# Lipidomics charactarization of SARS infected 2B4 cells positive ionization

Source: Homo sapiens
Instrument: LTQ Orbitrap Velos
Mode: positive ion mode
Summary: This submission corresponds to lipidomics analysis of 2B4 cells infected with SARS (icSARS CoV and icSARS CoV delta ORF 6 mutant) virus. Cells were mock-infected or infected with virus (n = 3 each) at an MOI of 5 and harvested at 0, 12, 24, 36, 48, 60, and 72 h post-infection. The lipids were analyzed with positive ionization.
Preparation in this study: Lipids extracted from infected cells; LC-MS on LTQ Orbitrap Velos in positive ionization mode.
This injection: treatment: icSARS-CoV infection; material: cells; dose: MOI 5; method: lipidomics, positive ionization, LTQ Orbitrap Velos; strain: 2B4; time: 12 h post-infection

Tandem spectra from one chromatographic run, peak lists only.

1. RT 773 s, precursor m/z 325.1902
strong (>30%): 135.010 269.074
medium (5-30%): 173.063 307.195
weak (<5%): 308.205

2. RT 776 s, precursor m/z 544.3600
strong (>30%): 496.294 514.336 526.311 527.331
medium (5-30%): 403.222 471.296 498.252 501.392 509.389 535.993

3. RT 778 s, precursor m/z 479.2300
strong (>30%): 461.151 462.201
medium (5-30%): 227.053 228.058 405.170 409.195 419.227 423.175 433.245 443.211

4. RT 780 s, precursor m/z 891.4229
strong (>30%): 706.591 856.468 873.336 874.391
medium (5-30%): 755.730 831.638 835.564 838.549 845.420 847.474

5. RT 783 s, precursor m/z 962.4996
strong (>30%): 493.240 777.413
medium (5-30%): 944.539 945.464

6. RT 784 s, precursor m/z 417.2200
strong (>30%): 119.037 120.026 398.247 399.220
medium (5-30%): 121.019 126.986 279.070 296.099 297.092 361.147

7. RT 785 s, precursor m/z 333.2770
strong (>30%): 263.176 315.233
medium (5-30%): 165.103 233.133 249.166 277.154 287.229 297.239 305.251 316.227

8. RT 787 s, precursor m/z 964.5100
strong (>30%): 494.266 779.429 947.574
medium (5-30%): 493.247 495.281 777.383 778.480 929.420 946.499

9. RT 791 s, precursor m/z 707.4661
strong (>30%): 647.451 690.467
medium (5-30%): 184.008 677.286 689.473

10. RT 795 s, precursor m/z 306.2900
strong (>30%): 257.266 287.262
medium (5-30%): 122.041 123.058 256.253 258.245

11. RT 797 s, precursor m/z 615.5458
strong (>30%): 312.237 479.240 598.321
medium (5-30%): 286.210 304.264 433.326 480.265 555.490 585.201 597.295

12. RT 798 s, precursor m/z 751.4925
strong (>30%): 691.484 734.494
medium (5-30%): 364.254 721.268 733.787
weak (<5%): 365.249
